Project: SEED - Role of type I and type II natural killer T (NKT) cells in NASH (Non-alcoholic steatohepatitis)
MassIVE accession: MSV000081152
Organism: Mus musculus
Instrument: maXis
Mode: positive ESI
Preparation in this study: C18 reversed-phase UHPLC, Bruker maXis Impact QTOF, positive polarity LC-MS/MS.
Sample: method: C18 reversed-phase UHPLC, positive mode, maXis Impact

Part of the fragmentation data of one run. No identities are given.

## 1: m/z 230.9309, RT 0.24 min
# <5%
102.969; 172.941; 173.905; 204.934
# 5-25%
98.975; 112.922; 116.986; 130.933; 186.923; 194.948; 214.917
# 25-60%
84.960; 140.917; 176.938
# >60%
158.928

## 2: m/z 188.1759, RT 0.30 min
# 5-25%
72.082; 84.081; 102.968; 114.092; 116.986; 122.913; 125.987; 134.996; 140.001; 140.925; 158.934; 172.954
# 25-60%
100.077; 118.921; 136.931; 154.942
# >60%
84.960; 98.976

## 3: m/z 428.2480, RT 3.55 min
# 25-60%
86.095; 111.046; 129.052; 134.093; 155.069; 162.044
# >60%
87.045; 89.060; 99.044; 133.084; 177.110; 411.219

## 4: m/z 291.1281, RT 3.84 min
# 5-25%
148.055; 152.060; 181.038
# 25-60%
126.045; 145.017; 161.066; 166.058; 189.043; 207.055; 225.088; 233.070; 247.103; 251.080; 277.095
# >60%
139.051; 163.027; 269.114; 291.129

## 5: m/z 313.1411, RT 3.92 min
# 5-25%
126.043; 145.017; 152.060; 160.057; 163.029; 183.078; 225.089; 247.103; 251.079; 269.112; 277.096
# 25-60%
139.052; 161.065; 189.043; 207.053; 233.069; 291.128
# >60%
313.141

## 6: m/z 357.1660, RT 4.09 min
# 5-25%
139.051; 145.017; 161.065; 163.027; 183.078; 189.042; 207.053; 233.070; 238.095; 251.080; 260.109; 277.094; 303.141; 305.154; 313.139; 331.169
# 25-60%
335.152
# >60%
357.165

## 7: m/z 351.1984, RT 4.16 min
# 5-25%
90.066; 99.045; 102.067; 111.044; 124.080; 144.075; 147.050; 175.054; 193.067; 217.096; 303.140; 305.148; 331.171; 347.168; 349.180
# 25-60%
177.111
# >60%
89.060; 133.085

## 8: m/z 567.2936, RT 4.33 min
# <5%
177.110; 217.101; 261.127; 277.093; 305.153; 349.179; 481.256; 542.273; 542.775; 565.789
# 5-25%
89.059; 133.084; 393.204; 437.230; 565.286
# 25-60%
564.786
# >60%
564.284; 567.293

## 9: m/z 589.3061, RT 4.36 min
# <5%
89.059; 217.101; 261.128; 305.152; 349.178; 393.205; 437.230; 481.255; 564.286; 587.800
# 5-25%
133.084; 587.300
# 25-60%
586.297; 586.799
# >60%
589.306

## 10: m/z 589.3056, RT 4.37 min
# <5%
111.043; 155.068; 177.109; 217.102; 261.127; 305.152; 349.178; 481.255; 564.284; 587.800
# 5-25%
89.059; 133.084; 393.204; 437.230; 587.299
# 25-60%
586.296; 586.798
# >60%
589.305

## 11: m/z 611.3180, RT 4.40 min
# <5%
177.109; 217.101; 261.127; 305.152; 349.178; 393.203; 481.254; 525.279; 586.296; 586.798; 609.813
# 5-25%
89.059; 133.084; 437.229; 609.312
# 25-60%
608.309; 608.811
# >60%
611.317

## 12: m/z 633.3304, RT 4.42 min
# <5%
177.109; 261.126; 305.152; 349.178; 393.204; 437.228; 481.253; 525.278; 608.307; 631.826
# 5-25%
89.059; 133.084; 631.324
# 25-60%
630.321; 630.823
# >60%
633.330

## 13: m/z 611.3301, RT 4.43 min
# 5-25%
87.043; 111.042; 155.068; 177.109; 199.093; 261.126; 287.144; 305.152; 349.177; 393.203; 437.229; 481.254; 609.814
# 25-60%
89.059; 133.084; 609.310
# >60%
608.308; 608.810

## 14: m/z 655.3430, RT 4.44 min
# <5%
89.059; 177.109; 217.101; 261.126; 305.152; 349.178; 393.204; 437.229; 481.253; 525.279; 630.322
# 5-25%
133.084; 653.336; 653.838
# 25-60%
652.333; 652.835
# >60%
655.342

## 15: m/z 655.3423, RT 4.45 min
# <5%
177.109; 261.126; 305.151; 349.177; 393.203; 437.228; 481.253; 525.278; 630.320; 653.836
# 5-25%
89.059; 133.084; 653.335
# 25-60%
652.332; 652.834
# >60%
655.341

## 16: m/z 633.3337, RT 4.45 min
# <5%
87.043; 111.042; 155.068; 261.126; 305.153; 349.177; 393.202; 481.253; 525.279; 631.824
# 5-25%
89.059; 133.083; 177.109; 437.228; 631.323
# 25-60%
630.320; 630.821
# >60%
633.329

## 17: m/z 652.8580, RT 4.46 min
# 5-25%
87.043; 111.042; 155.068; 217.101; 243.118; 261.126; 287.144; 331.169; 630.319
# 25-60%
177.109; 305.151; 349.176; 393.202; 437.228; 481.253; 525.279
# >60%
89.059; 133.084

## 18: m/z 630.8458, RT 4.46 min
# 5-25%
87.043; 111.042; 137.058; 155.068; 199.093; 243.118; 261.126; 287.145; 305.152; 349.177; 393.203; 481.254; 525.280; 608.308
# 25-60%
177.109; 437.228
# >60%
89.059; 133.084

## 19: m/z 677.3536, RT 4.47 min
# <5%
177.109; 217.101; 261.125; 305.152; 349.178; 393.203; 437.228; 481.254; 525.278
# 5-25%
89.059; 133.083; 675.348; 675.849
# 25-60%
674.346; 674.847
# >60%
677.354

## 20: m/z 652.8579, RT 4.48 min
# 5-25%
87.043; 111.042; 155.068; 217.100; 243.118; 261.126; 287.143; 305.151; 349.177; 525.278; 569.302; 630.318
# 25-60%
177.109; 393.203; 437.227; 481.253
# >60%
89.059; 133.084

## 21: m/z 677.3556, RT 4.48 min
# <5%
177.109; 261.126; 305.151; 349.177; 393.202; 437.227; 481.253; 525.279
# 5-25%
89.058; 133.084; 675.347; 675.850
# 25-60%
674.345; 674.847
# >60%
677.354

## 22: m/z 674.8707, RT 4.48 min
# 5-25%
87.043; 111.042; 155.067; 217.100; 243.117; 261.126; 287.144; 569.305; 652.333
# 25-60%
89.059; 177.109; 305.151; 349.177; 393.202; 437.228; 481.253; 525.279
# >60%
133.083

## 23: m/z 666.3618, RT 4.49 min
# 5-25%
87.043; 111.042; 155.067; 199.092; 217.100; 243.117; 261.126; 287.143; 525.278; 666.355
# 25-60%
177.109; 305.151; 349.177; 393.202; 437.227; 481.253
# >60%
89.059; 133.083

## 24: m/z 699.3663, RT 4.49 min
# <5%
155.067; 177.109; 217.100; 261.126; 305.151; 349.177; 393.202; 525.279; 569.303
# 5-25%
89.059; 133.084; 437.227; 481.253; 697.361; 697.861
# 25-60%
696.358; 696.859
# >60%
699.366

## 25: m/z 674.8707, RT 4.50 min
# 5-25%
87.043; 111.042; 155.067; 217.101; 243.118; 261.125; 287.143; 305.151; 349.177; 569.303; 652.333
# 25-60%
177.109; 393.202; 437.227; 481.252; 525.278
# >60%
89.058; 133.083

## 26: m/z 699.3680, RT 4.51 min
# <5%
177.109; 217.101; 261.126; 305.152; 349.177; 393.202; 437.227; 481.252; 525.278; 569.303
# 5-25%
89.059; 133.083; 697.359; 697.861
# 25-60%
696.357; 696.858
# >60%
699.365

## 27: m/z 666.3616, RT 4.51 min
# 5-25%
87.043; 111.043; 155.068; 217.100; 239.143; 261.125; 287.143; 305.150; 569.304; 666.356
# 25-60%
177.108; 349.176; 393.201; 437.226; 481.252; 525.277
# >60%
89.058; 133.083

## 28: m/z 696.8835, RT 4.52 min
# 5-25%
87.043; 155.067; 217.100; 243.117; 261.126; 287.143; 305.151; 331.168; 349.177; 375.193; 569.304
# 25-60%
89.058; 177.109; 393.202; 437.226; 481.252; 525.279
# >60%
133.083

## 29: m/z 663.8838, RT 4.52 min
# 5-25%
87.043; 111.042; 155.068; 217.100; 243.117; 261.126; 287.144; 305.151; 349.177; 525.279; 569.302; 641.308
# 25-60%
177.109; 393.202; 437.227; 481.253
# >60%
89.058; 133.084

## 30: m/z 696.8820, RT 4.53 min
# 5-25%
87.043; 111.041; 155.067; 199.092; 243.118; 261.125; 287.143; 305.151; 331.168; 349.175; 569.303
# 25-60%
177.109; 393.201; 437.226; 481.252; 525.277
# >60%
89.058; 133.083

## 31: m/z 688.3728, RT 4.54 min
# 5-25%
87.043; 155.067; 199.092; 217.100; 243.117; 261.125; 287.142; 305.149; 349.175; 569.303; 688.367
# 25-60%
177.108; 393.201; 437.226; 481.252; 525.277
# >60%
89.058; 133.083

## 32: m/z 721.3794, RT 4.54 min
# <5%
177.108; 261.125; 305.151; 349.176; 393.201; 437.226; 481.252; 525.277; 569.302
# 5-25%
89.058; 133.083; 719.372; 719.872
# 25-60%
718.368; 718.870
# >60%
721.377

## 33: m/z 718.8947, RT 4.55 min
# 5-25%
87.043; 155.067; 217.100; 243.117; 261.125; 287.143; 305.151; 331.169; 349.176; 375.193; 393.201; 569.303
# 25-60%
89.058; 177.108; 437.226; 481.252; 525.278
# >60%
133.083

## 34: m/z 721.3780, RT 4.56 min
# <5%
87.043; 177.108; 261.125; 305.150; 349.176; 393.201; 437.226; 525.276; 569.303; 613.327
# 5-25%
89.058; 133.083; 481.251; 719.371; 719.872
# 25-60%
718.368; 718.870
# >60%
721.377

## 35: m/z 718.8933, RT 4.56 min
# 5-25%
87.043; 111.042; 155.067; 175.092; 243.117; 261.125; 287.141; 305.150; 331.166; 349.176; 393.201; 569.301
# 25-60%
89.058; 177.108; 437.226; 481.251; 525.277
# >60%
133.083

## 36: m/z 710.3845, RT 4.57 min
# 5-25%
87.043; 155.067; 199.091; 243.117; 261.126; 305.150; 331.168; 349.176; 393.200; 525.277; 569.301; 685.333; 710.382
# 25-60%
177.108; 437.226; 481.251
# >60%
89.058; 133.083

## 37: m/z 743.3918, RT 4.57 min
# <5%
87.043; 177.108; 261.125; 305.150; 349.176; 393.201; 437.226; 525.276; 569.302; 613.328
# 5-25%
89.058; 133.083; 481.252; 741.383; 741.884
# 25-60%
740.381; 740.882
# >60%
743.389

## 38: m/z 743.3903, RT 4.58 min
# <5%
87.043; 177.108; 261.125; 305.150; 349.175; 393.200; 437.226; 569.301; 613.326
# 5-25%
89.058; 133.083; 481.251; 525.276; 741.382; 741.884
# 25-60%
740.380; 740.881
# >60%
743.389

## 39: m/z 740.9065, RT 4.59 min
# 5-25%
87.042; 131.068; 155.067; 261.125; 287.142; 305.151; 331.167; 349.176; 375.193; 393.200; 437.225; 569.301; 613.325
# 25-60%
89.058; 177.108; 481.251; 525.276
# >60%
133.083

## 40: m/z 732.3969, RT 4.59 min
# 5-25%
87.043; 111.042; 131.067; 155.066; 261.125; 287.144; 305.150; 349.175; 393.201; 437.225; 525.276; 569.302; 707.346; 732.393
# 25-60%
89.058; 177.108; 481.252
# >60%
133.083

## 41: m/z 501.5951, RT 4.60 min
# 5-25%
87.043; 111.042; 177.108; 207.050; 217.099; 251.073; 438.229
# 25-60%
233.065; 261.125; 277.089; 305.150; 349.174; 482.256
# >60%
89.058; 133.083; 393.200; 437.227; 481.251

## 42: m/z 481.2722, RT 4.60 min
# 5-25%
87.043; 95.047; 99.042; 111.041; 113.058; 137.057; 155.067; 177.108; 233.065; 251.074; 277.092; 349.175; 393.200; 437.224; 462.351; 479.374
# >60%
89.058; 133.083

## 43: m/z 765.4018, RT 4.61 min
# <5%
87.043; 261.125; 305.149; 349.174; 393.201; 437.225; 569.300; 613.326
# 5-25%
89.058; 133.083; 177.108; 481.250; 525.275; 763.395; 763.895
# 25-60%
762.392; 762.893
# >60%
765.401

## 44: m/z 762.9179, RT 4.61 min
# 5-25%
87.042; 155.067; 221.133; 243.116; 261.124; 287.141; 305.150; 331.166; 349.174; 393.199; 437.225; 569.300; 613.324
# 25-60%
89.058; 177.108; 481.250; 525.275
# >60%
133.083

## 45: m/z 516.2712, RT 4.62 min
# 5-25%
87.042; 111.042; 217.099; 233.063; 321.114; 438.231; 514.257
# 25-60%
177.108; 261.124; 277.089; 305.150; 349.176; 482.253
# >60%
89.058; 133.083; 393.199; 437.225; 481.250

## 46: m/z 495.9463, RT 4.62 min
# 5-25%
87.043; 99.042; 111.041; 113.058; 137.057; 155.066; 233.065; 251.073; 261.124; 277.087; 305.149; 349.173; 393.200; 437.227; 481.249
# 25-60%
177.108
# >60%
89.058; 133.083

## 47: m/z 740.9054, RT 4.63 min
# 5-25%
87.043; 131.067; 155.066; 175.093; 243.116; 287.142; 305.150; 331.167; 349.175; 375.192; 393.200; 437.225; 481.251; 525.276; 569.300
# 25-60%
89.058; 177.108
# >60%
133.082

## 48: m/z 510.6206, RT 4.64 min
# 5-25%
95.047; 99.041; 111.042; 113.057; 137.055; 155.066; 177.107; 233.064; 261.123; 277.090; 305.149; 349.174; 393.200
# 25-60%
87.042; 437.225; 481.249
# >60%
89.058; 133.083

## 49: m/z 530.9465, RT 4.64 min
# 5-25%
87.043; 217.098; 233.063; 251.074; 277.089; 438.228; 482.254; 526.281
# 25-60%
177.108; 261.124; 305.150; 349.174
# >60%
89.058; 133.083; 393.199; 437.225; 481.250; 525.275

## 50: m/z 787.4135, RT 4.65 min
# <5%
87.043; 261.124; 305.148; 349.175; 393.199; 613.324
# 5-25%
89.058; 133.083; 177.107; 437.224; 481.249; 525.275; 569.299; 785.406; 785.907
# 25-60%
784.403; 784.906
# >60%
787.412

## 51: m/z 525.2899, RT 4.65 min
# 5-25%
87.043; 95.047; 111.041; 113.057; 137.056; 155.067; 217.099; 233.064; 261.124; 277.089; 305.148; 349.174; 393.200
# 25-60%
177.108; 437.224; 481.249
# >60%
89.058; 133.083

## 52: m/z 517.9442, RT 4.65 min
# 5-25%
87.042; 111.041; 217.098; 233.062; 261.123; 277.088; 438.227
# 25-60%
177.108; 305.150; 349.174; 393.199; 482.254
# >60%
89.058; 133.083; 437.225; 481.250; 515.924; 516.259

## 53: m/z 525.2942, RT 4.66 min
# 5-25%
87.042; 95.047; 99.042; 111.041; 134.086; 137.056; 155.066; 233.063; 261.123; 277.088; 305.149; 349.174; 393.198
# 25-60%
177.107; 437.224; 481.249
# >60%
89.058; 133.082

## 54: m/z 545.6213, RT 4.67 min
# 5-25%
87.043; 155.066; 217.100; 233.063; 261.123; 277.088; 438.228; 526.277
# 25-60%
177.108; 305.149; 349.174; 393.199; 482.254
# >60%
89.058; 133.083; 437.224; 481.249; 525.274

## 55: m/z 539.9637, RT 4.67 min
# 5-25%
87.042; 95.046; 111.041; 137.056; 155.066; 261.123; 277.087; 305.149; 349.174; 482.253; 526.274
# 25-60%
177.107; 393.199; 437.224; 481.249; 525.274
# >60%
89.058; 133.082

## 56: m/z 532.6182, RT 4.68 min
# 5-25%
87.042; 111.041; 137.055; 261.123; 305.150; 438.227; 482.253; 526.279
# 25-60%
177.107; 349.174; 393.199; 437.224; 525.274
# >60%
89.058; 133.082; 481.248; 530.598; 530.933

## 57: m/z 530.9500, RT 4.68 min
# 5-25%
87.042; 111.041; 137.056; 217.099; 261.123; 277.089; 438.226; 482.254; 526.279
# 25-60%
177.108; 305.150; 349.174; 393.200
# >60%
89.058; 133.083; 437.225; 481.249; 525.274

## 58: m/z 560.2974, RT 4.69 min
# 5-25%
87.042; 144.073; 217.098; 261.124; 277.087; 321.112; 438.228; 482.253; 526.276
# 25-60%
177.107; 305.149; 349.173; 393.199
# >60%
89.058; 133.082; 437.223; 481.248; 525.273

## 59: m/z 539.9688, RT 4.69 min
# 5-25%
87.042; 99.041; 111.041; 113.057; 131.066; 137.056; 155.066; 233.062; 261.123; 305.148; 349.174; 393.198
# 25-60%
177.107; 437.223; 481.248; 525.274
# >60%
89.058; 133.082

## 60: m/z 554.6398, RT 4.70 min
# 5-25%
87.042; 111.041; 113.056; 134.086; 137.056; 155.066; 261.122; 305.147; 349.172; 393.198; 482.250; 526.276
# 25-60%
177.107; 437.223; 481.249; 525.274
# >60%
89.058; 133.082

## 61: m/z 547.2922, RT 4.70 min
# 5-25%
87.042; 111.041; 155.065; 261.124; 305.149; 438.226; 482.253; 526.277
# 25-60%
177.107; 349.174; 393.199
# >60%
89.058; 133.082; 437.223; 481.248; 525.274; 545.273; 545.608

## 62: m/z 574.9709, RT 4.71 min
# 5-25%
87.042; 144.073; 261.124; 277.088; 438.225; 482.253; 526.277; 570.300
# 25-60%
177.107; 305.149; 349.173; 393.198
# >60%
89.058; 133.082; 437.223; 481.249; 525.273; 569.298

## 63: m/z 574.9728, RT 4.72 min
# 5-25%
87.043; 111.041; 144.073; 261.124; 305.148; 438.226; 482.252; 526.276; 570.303
# 25-60%
177.107; 349.174; 393.198; 569.298
# >60%
89.058; 133.082; 437.223; 481.248; 525.273

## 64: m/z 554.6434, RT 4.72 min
# 5-25%
87.042; 95.047; 111.040; 113.057; 131.066; 137.056; 155.066; 277.089; 305.149; 349.173; 393.200; 437.224; 525.273; 526.275
# 25-60%
177.107; 481.247
# >60%
89.058; 133.082

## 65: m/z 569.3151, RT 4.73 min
# 5-25%
87.042; 111.041; 113.057; 134.086; 137.056; 155.066; 233.063; 277.088; 305.147; 349.173; 393.198; 526.277
# 25-60%
177.107; 437.223; 481.248; 525.273
# >60%
89.058; 133.082

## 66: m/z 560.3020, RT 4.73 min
# 5-25%
87.042; 111.041; 137.057; 155.066; 217.099; 261.124; 438.227; 482.252; 526.276
# 25-60%
177.108; 305.149; 349.173; 393.198
# >60%
89.058; 133.082; 437.224; 481.249; 525.274

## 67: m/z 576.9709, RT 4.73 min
# 5-25%
87.042; 261.123; 305.148; 482.251; 526.277
# 25-60%
177.107; 349.174; 393.199; 437.223; 481.248; 525.273; 569.298; 575.292
# >60%
89.058; 133.082; 574.623; 574.957; 576.963

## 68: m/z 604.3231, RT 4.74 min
# 5-25%
87.042; 111.041; 144.073; 261.123; 305.149; 438.227; 482.252; 526.277; 570.304
# 25-60%
177.107; 349.173; 393.199
# >60%
89.058; 133.082; 437.224; 481.248; 525.274; 569.299

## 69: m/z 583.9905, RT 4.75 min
# 5-25%
87.043; 111.041; 113.056; 137.057; 144.073; 155.066; 277.089; 305.148; 349.174; 393.199; 437.224; 567.277; 569.298
# 25-60%
177.107; 481.250; 525.273
# >60%
89.058; 133.082

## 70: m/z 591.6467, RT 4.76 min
# 5-25%
87.043; 305.147; 349.175; 482.252; 526.277; 570.301
# 25-60%
177.107; 393.199; 437.223; 481.250; 525.275; 569.299; 589.968
# >60%
89.058; 133.082; 589.300; 589.634; 591.639

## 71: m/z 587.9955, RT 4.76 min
# 5-25%
87.042; 113.057; 137.055; 155.066; 261.123; 305.150; 482.251; 526.277; 570.302
# 25-60%
177.107; 349.173; 393.199; 437.224; 481.249; 525.274; 569.299
# >60%
89.058; 133.082

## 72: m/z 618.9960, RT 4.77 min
# 5-25%
87.042; 144.073; 305.147; 482.249; 526.276; 539.989; 570.301; 614.324
# 25-60%
177.107; 349.173; 393.196; 437.222; 613.323
# >60%
89.058; 133.082; 481.247; 525.271; 569.297

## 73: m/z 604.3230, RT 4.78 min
# 5-25%
87.042; 144.073; 155.065; 261.122; 305.147; 438.224; 482.251; 526.276; 570.297
# 25-60%
177.107; 349.172; 393.198; 437.222; 569.297
# >60%
89.057; 133.082; 481.247; 525.272

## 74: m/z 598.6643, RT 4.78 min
# 5-25%
87.042; 137.056; 155.065; 233.062; 277.087; 305.148; 349.169; 393.197; 437.225; 574.622; 574.956; 581.947
# 25-60%
177.107; 481.246; 525.273; 569.297
# >60%
89.057; 133.082
